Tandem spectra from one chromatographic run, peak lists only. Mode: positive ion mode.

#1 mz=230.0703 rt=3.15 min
mz <- c(105.033, 106.038, 149.060, 150.062, 160.991, 163.028, 179.003, 181.037, 197.011, 207.055, 212.094, 215.023, 225.069, 230.070)
intensity <- c(62.1, 6.9, 19.2, 13.1, 6.1, 5.1, 14.2, 9.7, 30.8, 5.8, 4.5, 38.9, 5.0, 100.0)

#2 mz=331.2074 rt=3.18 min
mz <- c(105.036, 129.068, 133.065, 149.059, 150.065, 209.079, 210.083, 215.076, 225.093, 230.069, 295.192, 311.125, 329.188, 331.209)
intensity <- c(6.3, 4.0, 9.7, 100.0, 7.1, 5.9, 2.9, 2.8, 3.0, 18.8, 2.8, 5.0, 8.3, 74.1)

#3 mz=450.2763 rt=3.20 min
mz <- c(80.056, 89.059, 102.067, 124.081, 133.086, 135.104, 146.093, 155.100, 177.110, 178.116, 199.128, 221.138, 233.082, 243.150)
intensity <- c(20.1, 100.0, 38.1, 33.5, 85.9, 11.8, 14.3, 64.0, 85.0, 12.0, 10.9, 27.5, 11.3, 11.8)

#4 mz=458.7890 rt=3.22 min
mz <- c(89.060, 133.085, 144.077, 155.097, 177.105, 199.124, 221.137, 233.077, 247.058, 249.144, 251.114, 251.162, 252.163, 457.150)
intensity <- c(25.6, 30.4, 11.6, 7.3, 7.0, 15.2, 12.8, 44.2, 13.1, 10.5, 6.8, 100.0, 14.2, 10.1)

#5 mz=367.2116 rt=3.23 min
mz <- c(95.904, 123.042, 191.092, 217.094, 251.089, 251.122, 275.148, 291.153, 293.138, 307.078, 365.138, 365.191, 365.243, 367.208)
intensity <- c(4.4, 4.2, 4.6, 3.8, 4.0, 20.3, 4.7, 5.2, 5.5, 3.6, 100.0, 15.0, 3.8, 52.3)

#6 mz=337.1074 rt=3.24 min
mz <- c(95.047, 105.032, 126.093, 148.080, 158.994, 179.066, 197.015, 230.069, 285.062, 313.042, 321.211, 335.184, 337.104)
intensity <- c(0.6, 0.8, 0.9, 0.5, 0.5, 0.5, 0.8, 1.2, 0.5, 0.6, 0.6, 11.0, 100.0)

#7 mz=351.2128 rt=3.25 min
mz <- c(147.120, 157.104, 164.098, 191.093, 233.050, 235.094, 247.076, 293.189, 300.135, 313.144, 349.162, 349.201, 349.248, 351.214)
intensity <- c(5.1, 4.2, 4.2, 5.4, 5.9, 16.4, 4.7, 5.5, 4.6, 4.6, 5.1, 17.3, 4.7, 100.0)

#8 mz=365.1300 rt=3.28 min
mz <- c(123.119, 207.143, 214.029, 215.021, 219.114, 227.049, 251.123, 285.069, 285.182, 293.140, 317.040, 320.233, 363.177, 363.210)
intensity <- c(26.0, 31.6, 26.6, 41.1, 27.2, 26.6, 100.0, 29.8, 36.7, 32.9, 29.1, 31.0, 48.1, 55.1)

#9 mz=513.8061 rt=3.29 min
mz <- c(89.059, 131.070, 133.084, 144.077, 177.115, 188.102, 221.139, 230.154, 232.128, 254.144, 276.156, 494.309, 505.291, 505.787)
intensity <- c(75.7, 22.7, 100.0, 49.3, 61.8, 29.0, 32.9, 23.7, 37.5, 26.6, 23.7, 30.9, 71.0, 22.0)

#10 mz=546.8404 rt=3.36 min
mz <- c(87.043, 89.059, 133.086, 144.075, 166.091, 177.111, 210.117, 233.076, 243.153, 327.199, 337.105, 338.109, 545.294, 546.846)
intensity <- c(3.4, 19.2, 18.2, 4.9, 4.3, 4.4, 4.1, 13.4, 4.2, 3.3, 100.0, 20.0, 4.0, 5.2)

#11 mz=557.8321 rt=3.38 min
mz <- c(87.046, 89.059, 133.085, 177.109, 254.144, 283.123, 538.828, 546.850, 547.343, 549.325, 549.820, 550.316, 555.859, 557.833)
intensity <- c(21.6, 55.6, 100.0, 52.5, 51.0, 20.5, 20.1, 46.7, 33.2, 34.0, 53.7, 26.6, 29.0, 56.7)

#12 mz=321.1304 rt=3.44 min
mz <- c(135.078, 137.095, 173.114, 187.111, 201.095, 221.070, 240.119, 247.086, 258.190, 287.149, 303.162, 319.134, 319.172, 321.133)
intensity <- c(5.2, 12.6, 6.1, 5.4, 8.8, 4.9, 6.5, 16.4, 5.4, 5.6, 6.6, 8.0, 8.9, 100.0)

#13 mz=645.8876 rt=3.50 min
mz <- c(133.083, 149.059, 177.111, 221.137, 317.707, 335.178, 337.105, 365.134, 634.899, 635.408, 637.366, 643.411, 643.906, 645.884)
intensity <- c(30.9, 36.4, 54.2, 32.4, 25.8, 25.8, 100.0, 35.6, 33.4, 31.6, 46.2, 26.9, 36.0, 46.6)

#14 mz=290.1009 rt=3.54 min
mz <- c(94.034, 115.054, 143.044, 149.061, 171.048, 173.060, 195.139, 200.990, 201.053, 202.057, 207.091, 240.001, 269.122, 290.101)
intensity <- c(9.0, 15.7, 13.2, 8.0, 7.1, 13.4, 17.8, 6.9, 100.0, 15.9, 8.0, 6.7, 8.4, 8.4)

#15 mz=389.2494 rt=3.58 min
mz <- c(151.036, 186.148, 193.152, 233.130, 241.153, 246.102, 262.127, 288.070, 321.238, 323.093, 333.162, 383.110, 387.178, 389.252)
intensity <- c(3.0, 2.5, 2.9, 2.4, 2.5, 2.4, 2.4, 2.5, 3.6, 3.3, 4.3, 2.5, 5.5, 100.0)

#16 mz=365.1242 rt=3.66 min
mz <- c(128.054, 149.096, 189.148, 202.113, 208.132, 293.088, 307.149, 308.145, 318.931, 331.199, 347.213, 347.244, 360.231, 363.222)
intensity <- c(68.2, 75.0, 65.9, 72.7, 70.5, 72.7, 88.6, 70.5, 77.3, 77.3, 79.6, 77.3, 81.8, 100.0)

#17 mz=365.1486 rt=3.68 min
mz <- c(133.100, 179.102, 193.109, 196.964, 202.048, 212.138, 213.034, 255.090, 287.130, 291.162, 319.155, 322.238, 357.948, 363.212)
intensity <- c(18.3, 20.4, 16.8, 15.7, 15.7, 23.0, 17.3, 17.3, 23.6, 18.9, 36.1, 15.7, 26.2, 100.0)

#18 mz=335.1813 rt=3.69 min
mz <- c(105.032, 149.059, 150.063, 151.064, 160.995, 215.021, 258.131, 302.999, 319.196, 321.060, 333.094, 333.167, 333.205, 335.183)
intensity <- c(2.8, 12.5, 12.9, 2.5, 2.9, 2.6, 2.0, 2.1, 2.7, 2.1, 7.2, 8.0, 2.9, 100.0)

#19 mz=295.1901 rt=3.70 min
mz <- c(95.084, 109.062, 125.061, 127.112, 137.131, 155.106, 169.125, 191.107, 209.116, 210.118, 215.029, 293.170, 293.204, 295.186)
intensity <- c(12.2, 9.3, 16.6, 12.9, 9.3, 21.9, 10.0, 12.9, 100.0, 18.8, 13.1, 31.7, 12.2, 68.3)

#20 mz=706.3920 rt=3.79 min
mz <- c(229.107, 289.130, 323.133, 339.180, 365.137, 383.161, 384.166, 414.218, 490.234, 508.234, 566.298, 581.314, 704.381, 706.392)
intensity <- c(3.6, 14.1, 3.3, 4.5, 6.9, 18.2, 6.1, 9.3, 3.7, 4.8, 2.8, 7.5, 4.0, 100.0)

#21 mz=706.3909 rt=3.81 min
mz <- c(229.110, 289.128, 323.140, 337.155, 365.135, 370.227, 382.172, 383.162, 384.163, 414.211, 508.239, 538.302, 581.309, 706.392)
intensity <- c(3.5, 7.9, 6.3, 3.2, 6.5, 3.6, 3.6, 18.6, 3.8, 5.4, 5.5, 3.7, 6.3, 100.0)

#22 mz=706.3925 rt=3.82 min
mz <- c(229.108, 247.113, 289.133, 323.138, 357.180, 365.137, 366.137, 383.162, 384.160, 414.215, 465.272, 508.247, 704.365, 706.392)
intensity <- c(2.6, 4.0, 7.6, 3.2, 3.5, 6.7, 4.4, 17.9, 7.9, 4.5, 3.0, 2.7, 4.3, 100.0)

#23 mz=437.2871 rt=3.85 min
mz <- c(97.062, 123.079, 126.097, 147.069, 273.182, 291.138, 319.145, 363.264, 369.715, 373.143, 399.289, 401.307, 435.234, 437.283)
intensity <- c(11.0, 10.1, 10.7, 9.8, 16.3, 9.8, 13.4, 23.1, 11.0, 11.0, 17.2, 18.4, 88.7, 100.0)

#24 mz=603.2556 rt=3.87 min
mz <- c(160.993, 163.074, 215.026, 233.081, 261.110, 262.113, 363.213, 365.133, 366.097, 366.138, 367.165, 367.214, 387.174, 601.176)
intensity <- c(2.6, 3.0, 2.6, 2.8, 33.1, 6.0, 3.4, 100.0, 5.2, 35.2, 5.2, 3.5, 2.4, 8.9)

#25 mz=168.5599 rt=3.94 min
mz <- c(77.038, 81.033, 86.061, 97.032, 105.033, 115.011, 128.939, 133.016, 135.061, 152.026, 156.033, 157.024, 157.052, 166.057)
intensity <- c(7.4, 7.7, 10.0, 13.4, 100.0, 6.7, 8.4, 24.1, 7.4, 6.7, 8.4, 10.4, 39.8, 76.3)

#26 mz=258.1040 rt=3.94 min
mz <- c(105.033, 160.991, 163.076, 164.079, 179.002, 197.012, 197.081, 206.102, 209.066, 215.023, 216.027, 240.125, 255.051, 258.101)
intensity <- c(19.5, 14.0, 35.2, 24.6, 28.3, 54.7, 24.0, 7.0, 13.0, 53.7, 7.6, 7.7, 8.1, 100.0)

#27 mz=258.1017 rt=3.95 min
mz <- c(105.033, 117.089, 160.992, 163.076, 164.079, 179.001, 197.012, 197.084, 206.088, 209.068, 215.021, 216.026, 240.129, 258.102)
intensity <- c(18.6, 4.8, 7.2, 22.2, 17.5, 12.2, 22.8, 14.0, 10.8, 5.3, 37.5, 5.2, 7.5, 100.0)

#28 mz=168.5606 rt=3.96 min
mz <- c(83.086, 95.050, 105.033, 106.035, 112.988, 114.043, 123.122, 127.117, 130.998, 151.025, 157.052, 160.984, 166.058, 167.048)
intensity <- c(7.2, 16.5, 85.5, 9.3, 11.7, 6.5, 9.7, 9.0, 10.2, 14.0, 34.5, 9.9, 100.0, 7.9)

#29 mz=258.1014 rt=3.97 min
mz <- c(105.033, 117.092, 160.991, 163.074, 164.080, 179.002, 197.012, 197.083, 206.088, 209.069, 215.022, 233.035, 239.130, 258.101)
intensity <- c(21.2, 7.5, 9.5, 24.7, 21.3, 27.9, 35.1, 28.1, 16.5, 7.5, 56.7, 5.1, 4.5, 100.0)

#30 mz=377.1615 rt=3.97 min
mz <- c(105.034, 160.992, 179.002, 197.011, 197.084, 206.089, 215.023, 258.101, 259.103, 295.085, 313.095)
intensity <- c(2.2, 2.9, 7.1, 6.8, 3.4, 2.1, 10.4, 100.0, 5.5, 5.5, 3.9)

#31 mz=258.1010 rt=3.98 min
mz <- c(105.033, 118.094, 160.991, 163.076, 164.078, 179.001, 197.013, 197.082, 198.016, 206.089, 209.068, 215.022, 240.129, 258.102)
intensity <- c(25.1, 6.2, 13.1, 27.4, 32.5, 29.1, 39.3, 27.9, 6.2, 20.9, 6.1, 57.2, 7.9, 100.0)

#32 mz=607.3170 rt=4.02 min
mz <- c(247.083, 261.109, 262.115, 269.107, 287.116, 351.186, 365.137, 366.139, 369.198, 370.206, 387.207, 388.215, 507.227, 607.316)
intensity <- c(13.8, 22.1, 19.2, 22.1, 14.8, 41.3, 57.8, 39.0, 34.5, 18.6, 99.8, 35.1, 21.3, 100.0)

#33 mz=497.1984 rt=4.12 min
mz <- c(117.074, 175.117, 257.114, 259.094, 260.095, 261.110, 262.110, 263.119, 337.107, 437.182, 438.177, 495.212, 495.279, 497.198)
intensity <- c(2.5, 3.6, 2.2, 100.0, 9.9, 91.2, 8.9, 2.3, 3.2, 7.0, 2.9, 4.5, 2.3, 28.0)

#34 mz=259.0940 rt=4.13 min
mz <- c(137.057, 259.094)
intensity <- c(0.5, 100.0)

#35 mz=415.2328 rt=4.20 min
mz <- c(97.100, 125.097, 127.074, 149.060, 171.104, 189.113, 227.129, 230.122, 261.101, 296.105, 335.176, 396.223, 398.216, 415.236)
intensity <- c(19.8, 12.8, 8.2, 12.5, 13.2, 19.2, 24.2, 11.7, 10.7, 6.9, 6.8, 8.4, 10.1, 100.0)

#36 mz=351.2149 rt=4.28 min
mz <- c(100.138, 105.030, 123.042, 143.093, 151.077, 152.113, 191.149, 210.111, 211.093, 281.031, 318.328, 322.130, 349.199, 351.212)
intensity <- c(7.1, 7.7, 11.8, 6.2, 5.8, 5.2, 5.6, 5.8, 6.6, 6.0, 6.4, 8.1, 39.4, 100.0)

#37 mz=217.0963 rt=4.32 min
mz <- c(105.033, 116.991, 161.045, 161.095, 177.087, 179.006, 182.063, 194.085, 194.115, 195.044, 197.013, 197.104, 208.078, 215.018)
intensity <- c(100.0, 28.4, 24.8, 24.8, 19.3, 58.7, 32.1, 30.3, 33.9, 44.9, 19.3, 29.3, 19.3, 38.5)

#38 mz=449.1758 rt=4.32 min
mz <- c(111.081, 123.041, 136.050, 149.057, 163.074, 167.107, 224.138, 233.095, 240.085, 376.165, 413.244, 433.239, 447.273, 449.178)
intensity <- c(6.5, 8.9, 5.6, 6.8, 5.1, 6.0, 4.9, 5.1, 5.2, 5.1, 6.2, 8.1, 12.4, 100.0)

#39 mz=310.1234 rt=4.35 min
mz <- c(100.021, 102.016, 116.016, 118.031, 139.112, 166.956, 184.963, 197.998, 223.017, 254.058, 275.198, 279.084, 293.204, 310.123)
intensity <- c(46.7, 6.9, 38.4, 31.5, 5.9, 100.0, 10.3, 17.2, 19.7, 24.6, 8.9, 18.5, 8.5, 38.5)

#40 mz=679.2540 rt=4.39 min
mz <- c(105.068, 165.119, 337.104, 338.110, 352.199, 363.275, 365.136, 365.200, 366.139, 367.115, 367.149, 382.139, 438.215, 677.367)
intensity <- c(4.1, 4.9, 79.5, 16.0, 4.8, 4.0, 100.0, 6.2, 38.0, 7.9, 4.0, 5.6, 5.1, 4.5)

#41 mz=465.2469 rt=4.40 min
mz <- c(147.115, 193.051, 217.148, 245.066, 249.112, 289.134, 301.134, 305.142, 369.135, 387.206, 463.246, 463.272, 463.297, 465.245)
intensity <- c(19.8, 11.5, 17.2, 11.5, 30.9, 16.6, 12.7, 13.1, 12.7, 13.4, 12.1, 19.1, 25.5, 100.0)

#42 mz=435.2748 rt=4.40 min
mz <- c(115.052, 120.083, 135.118, 149.098, 167.068, 230.924, 231.125, 245.148, 315.144, 403.228, 415.301, 419.282, 433.260, 435.269)
intensity <- c(4.2, 4.7, 5.8, 4.6, 3.9, 3.9, 4.3, 3.9, 5.8, 7.0, 5.7, 4.0, 23.6, 100.0)

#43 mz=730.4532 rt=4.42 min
mz <- c(209.125, 321.218, 325.149, 343.178, 351.236, 420.251, 479.281, 480.282, 481.296, 507.301, 605.375, 606.373, 728.440, 730.453)
intensity <- c(11.7, 10.2, 9.7, 11.2, 9.7, 9.4, 10.7, 12.5, 12.2, 12.2, 40.3, 15.6, 18.1, 100.0)

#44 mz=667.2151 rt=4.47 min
mz <- c(225.136, 337.104, 338.107, 339.100, 353.035, 353.098, 354.103, 355.107)
intensity <- c(2.6, 54.2, 11.8, 2.1, 2.4, 100.0, 17.3, 2.5)

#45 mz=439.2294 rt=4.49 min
mz <- c(121.068, 135.122, 162.093, 179.105, 195.099, 211.091, 221.114, 295.151, 313.142, 353.693, 375.155, 401.233, 437.253, 439.228)
intensity <- c(5.4, 5.9, 6.5, 6.5, 5.4, 9.4, 5.7, 5.1, 6.1, 5.3, 5.3, 5.6, 12.5, 100.0)

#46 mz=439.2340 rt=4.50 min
mz <- c(109.061, 117.097, 123.082, 149.115, 165.090, 173.068, 286.991, 320.090, 327.131, 350.214, 385.135, 436.272, 437.267, 439.232)
intensity <- c(6.7, 4.1, 4.3, 4.8, 7.8, 4.3, 5.9, 4.4, 4.5, 4.8, 5.3, 9.0, 14.2, 100.0)

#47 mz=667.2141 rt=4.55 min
mz <- c(169.106, 335.181, 335.218, 337.056, 337.105, 338.109, 339.112, 353.099, 354.101, 355.109, 549.232, 609.248, 665.307)
intensity <- c(2.0, 3.1, 16.1, 2.3, 100.0, 18.1, 3.4, 83.8, 17.7, 2.7, 2.7, 3.9, 2.6)

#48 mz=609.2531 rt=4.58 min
mz <- c(143.086, 144.097, 227.145, 261.107, 262.110, 309.143, 337.104, 351.184, 489.211, 549.235, 553.732, 607.293, 607.351, 609.255)
intensity <- c(11.0, 11.2, 11.6, 22.9, 10.8, 9.5, 10.6, 11.2, 21.3, 21.3, 9.7, 16.9, 14.7, 100.0)

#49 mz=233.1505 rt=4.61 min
mz <- c(132.040, 135.079, 145.095, 153.054, 175.105, 191.913, 197.008, 204.099, 210.092, 215.028, 215.103, 217.113, 220.955, 233.151)
intensity <- c(8.6, 8.3, 7.0, 6.5, 7.6, 7.0, 8.3, 7.0, 7.0, 8.6, 7.3, 6.5, 7.6, 100.0)

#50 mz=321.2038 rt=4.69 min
mz <- c(117.058, 127.113, 140.005, 149.060, 167.138, 191.070, 206.076, 215.019, 223.102, 269.234, 311.125, 319.146, 319.190, 321.205)
intensity <- c(3.4, 6.4, 4.3, 3.2, 4.7, 5.5, 3.8, 5.1, 6.4, 4.3, 3.4, 6.0, 32.5, 100.0)

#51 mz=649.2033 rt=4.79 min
mz <- c(149.060, 203.109, 335.089, 335.214, 336.092, 337.105, 337.233, 338.113)
intensity <- c(2.2, 2.2, 12.5, 3.0, 3.8, 100.0, 4.0, 15.0)

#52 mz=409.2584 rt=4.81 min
mz <- c(105.032, 111.080, 123.045, 155.070, 169.087, 184.068, 209.175, 222.120, 242.250, 353.248, 378.243, 391.267, 407.249, 409.253)
intensity <- c(12.4, 10.2, 9.0, 11.6, 11.3, 15.0, 9.9, 9.6, 11.3, 9.3, 9.3, 10.2, 9.9, 100.0)

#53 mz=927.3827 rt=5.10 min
mz <- c(119.086, 181.100, 305.191, 306.193, 507.236, 687.304, 747.306, 807.342, 808.351, 867.367, 868.361, 923.012, 924.016, 927.387)
intensity <- c(4.7, 4.8, 7.3, 4.3, 4.4, 4.7, 5.5, 8.5, 4.2, 18.5, 7.3, 23.9, 9.8, 100.0)

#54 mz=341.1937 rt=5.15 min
mz <- c(82.070, 105.034, 107.046, 163.076, 164.077, 207.174, 245.070, 259.177, 269.143, 285.126, 286.149, 292.073, 339.108, 341.193)
intensity <- c(3.7, 14.0, 4.2, 57.8, 5.4, 4.2, 9.8, 6.3, 4.2, 3.8, 3.8, 3.7, 13.5, 100.0)

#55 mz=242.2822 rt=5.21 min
mz <- c(83.087, 109.098, 111.081, 115.103, 121.099, 165.089, 173.126, 180.035, 183.178, 185.121, 197.193, 242.284)
intensity <- c(6.8, 7.4, 8.2, 7.9, 4.9, 11.8, 6.8, 10.4, 8.5, 5.8, 6.0, 100.0)

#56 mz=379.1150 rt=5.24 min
mz <- c(122.028, 133.095, 147.123, 201.148, 223.169, 231.195, 267.156, 296.228, 311.147, 319.221, 369.137, 370.201, 377.233, 379.118)
intensity <- c(5.2, 5.0, 7.4, 7.4, 6.1, 5.2, 6.1, 5.6, 6.1, 5.6, 5.4, 5.2, 7.2, 100.0)

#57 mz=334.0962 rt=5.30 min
mz <- c(105.033, 149.059, 150.063, 197.012, 215.023, 334.097)
intensity <- c(9.6, 100.0, 12.6, 2.0, 2.8, 16.6)

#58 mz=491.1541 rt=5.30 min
mz <- c(105.034, 149.059, 179.002, 197.012, 215.023, 267.052, 285.064, 334.096, 335.099, 371.080, 389.088, 475.105, 476.109)
intensity <- c(8.0, 17.0, 3.1, 4.9, 5.0, 2.1, 2.5, 100.0, 10.1, 3.1, 2.3, 8.8, 2.5)

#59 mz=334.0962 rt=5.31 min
mz <- c(105.033, 149.060, 150.062, 179.002, 197.012, 215.021, 334.097)
intensity <- c(11.2, 100.0, 13.6, 2.1, 2.8, 4.1, 18.5)

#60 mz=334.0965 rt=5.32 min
mz <- c(105.033, 149.059, 150.063, 197.011, 215.022, 334.097)
intensity <- c(9.4, 100.0, 12.9, 2.1, 2.6, 29.3)

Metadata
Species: Homo sapiens
Instrument: maXis
Material: feces
Dataset: Danone fermentation study
Keywords: fecal, fermentation, fermented foods
